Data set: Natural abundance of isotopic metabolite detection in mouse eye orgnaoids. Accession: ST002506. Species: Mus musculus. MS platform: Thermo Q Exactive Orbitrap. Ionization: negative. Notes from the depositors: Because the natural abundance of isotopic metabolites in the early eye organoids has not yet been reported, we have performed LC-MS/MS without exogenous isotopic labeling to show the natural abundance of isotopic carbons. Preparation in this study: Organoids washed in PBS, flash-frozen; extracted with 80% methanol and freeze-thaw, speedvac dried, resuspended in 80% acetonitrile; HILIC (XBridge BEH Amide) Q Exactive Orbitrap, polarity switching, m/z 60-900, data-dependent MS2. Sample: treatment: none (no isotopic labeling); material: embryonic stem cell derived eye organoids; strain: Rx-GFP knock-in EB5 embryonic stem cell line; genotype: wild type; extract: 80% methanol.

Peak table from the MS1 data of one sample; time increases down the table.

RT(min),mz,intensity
5.03,105.046,7.6e4
5.03,172.098,6.3e4
5.03,157.051,6.1e4
5.03,175.062,5.8e4
5.03,203.092,5.8e4
5.03,111.056,5.4e4
5.03,121.051,4.9e4
5.06,158.046,9.7e5
5.06,169.012,1.5e5
5.06,360.022,1.0e5
5.06,160.062,8.7e4
5.06,185.082,8.2e4
5.06,196.073,8.1e4
5.06,223.020,7.5e4
5.06,148.044,6.9e4
5.06,88.004,6.0e4
5.06,165.056,5.6e4
5.06,94.030,5.1e4
5.09,266.144,4.4e5
5.09,283.264,3.0e5
5.09,167.066,2.9e5
5.09,119.017,2.6e5
5.09,151.007,2.3e5
5.09,158.082,2.2e5
5.09,171.027,1.9e5
5.09,179.038,1.3e5
5.09,227.087,1.1e5
5.09,281.108,8.0e4
5.09,148.071,7.0e4
5.09,187.001,6.3e4
5.09,416.022,6.3e4
5.09,168.091,6.3e4
5.09,180.114,6.2e4
5.09,114.065,6.0e4
5.09,280.160,5.7e4
5.12,255.233,7.8e5
5.12,74.025,4.1e5
5.12,239.077,3.5e5
5.12,149.055,2.5e5
5.12,168.125,2.0e5
5.12,217.165,2.0e5
5.12,168.296,1.5e5
5.12,281.248,1.1e5
5.12,107.045,1.0e5
5.12,113.049,7.6e4
5.12,294.176,7.6e4
5.12,181.072,7.3e4
5.12,89.034,7.0e4
5.12,281.163,6.9e4
5.12,177.125,6.6e4
5.12,135.050,6.5e4
5.12,90.048,6.5e4
5.12,136.991,6.3e4
5.12,116.076,5.8e4
5.12,125.024,5.7e4
5.12,126.056,5.6e4
5.12,126.067,5.6e4
5.12,168.049,5.5e4
5.12,279.057,5.4e4
5.12,168.044,5.1e4
5.14,61.988,9.8e5
5.14,358.025,1.8e5
5.14,298.130,1.4e5
5.14,244.113,1.0e5
5.14,127.040,9.5e4
5.14,114.020,8.5e4
5.14,165.067,7.2e4
5.14,168.080,7.1e4
5.14,180.088,6.0e4
5.14,161.082,5.7e4
5.14,173.082,4.9e4
5.17,130.061,6.4e5
5.17,148.061,4.7e5
5.17,131.071,4.3e5
5.17,168.072,3.7e5
5.17,179.056,3.6e5
5.17,162.077,1.9e5
5.17,143.071,7.9e4
5.17,113.024,7.7e4
5.17,265.075,5.7e4
5.20,131.091,8.4e5
5.20,106.041,7.1e5
5.20,73.030,3.4e5
5.20,101.025,2.9e5
5.20,124.040,2.8e5
5.20,138.067,2.1e5
5.20,89.048,2.1e5
5.20,344.130,2.0e5
5.20,130.051,1.5e5
5.20,142.051,1.4e5
5.20,144.067,1.3e5
5.20,122.025,1.2e5
5.20,116.035,1.0e5
5.20,187.097,7.9e4
5.20,150.087,7.2e4
5.20,112.055,6.3e4
5.20,221.104,5.9e4
5.20,173.118,5.7e4
5.20,235.120,5.5e4
5.20,138.020,5.1e4
5.23,345.126,7.6e5
5.23,168.059,5.2e5
5.23,128.035,4.7e5
5.23,250.069,4.6e5
5.23,277.059,1.8e5
5.23,108.046,1.4e5
5.23,139.051,1.3e5
5.23,132.057,1.1e5
5.23,310.078,1.1e5
5.23,130.082,1.0e5
5.23,167.836,9.9e4
5.23,183.066,8.6e4
5.23,152.072,8.3e4
5.23,116.063,7.7e4
5.23,141.924,7.2e4
5.23,96.010,6.7e4
5.23,60.018,6.3e4
5.23,161.046,5.9e4
5.23,242.086,5.7e4
5.23,267.992,5.2e4
5.23,150.050,5.1e4
5.25,138.056,1.0e6
5.25,168.061,5.8e5
5.25,122.061,4.7e5
5.25,169.064,2.9e5
5.25,168.007,2.0e5
5.25,130.083,9.1e4
5.25,227.067,7.0e4
5.25,156.067,6.6e4
5.25,265.141,6.3e4
5.25,226.025,6.1e4
5.25,159.103,5.6e4
5.28,170.070,3.1e5
5.28,337.141,2.9e5
5.28,258.098,1.3e5
5.28,266.043,1.1e5
5.28,172.116,6.1e4
5.31,256.082,2.4e5
5.31,205.047,1.9e5
5.31,284.114,1.6e5
5.31,168.078,1.1e5
5.31,203.150,9.4e4
5.31,135.068,7.4e4
5.31,206.101,6.0e4
5.31,278.064,4.9e4
5.34,89.034,7.7e4
5.36,89.028,5.4e5
5.36,91.032,2.6e5
5.36,175.118,6.7e4
5.39,168.076,1.9e5
5.39,122.033,1.0e5
5.39,168.041,9.0e4
5.39,157.087,8.5e4
5.39,168.082,8.4e4
5.39,90.048,7.2e4
5.39,116.068,5.0e4
5.42,147.066,8.0e5
5.42,83.025,7.0e5
5.42,168.074,5.2e5
5.42,124.052,4.0e5
5.42,168.007,2.2e5
5.42,120.057,2.0e5
5.42,179.094,1.8e5
5.42,148.052,1.6e5
5.42,130.041,1.3e5
5.42,122.036,1.2e5
5.42,89.113,1.2e5
5.42,133.052,1.1e5
5.42,116.025,9.0e4
5.42,89.016,8.9e4
5.42,131.035,7.5e4
5.42,160.044,7.4e4
5.42,186.078,5.7e4
5.45,94.981,1.3e5
5.45,130.051,1.2e5
5.45,236.992,7.9e4
5.45,168.092,6.6e4
5.45,168.085,5.1e4
5.47,91.051,7.1e5
5.47,89.044,1.1e5
5.47,225.099,9.5e4
5.47,118.051,7.1e4
5.59,61.018,7.1e5
5.62,61.020,2.5e5
5.62,89.034,8.7e4
5.70,89.028,3.4e5
5.70,89.002,2.0e5
5.70,166.075,5.6e4
5.70,184.010,5.2e4
5.73,137.083,6.5e5
5.73,113.036,1.3e5
5.73,130.051,1.0e5
5.73,116.063,6.9e4
5.76,89.047,1.9e5
5.76,89.113,1.2e5
5.76,168.127,9.8e4
5.79,206.040,6.1e5
5.79,144.045,9.9e4
5.79,285.126,7.6e4
5.79,173.072,6.8e4
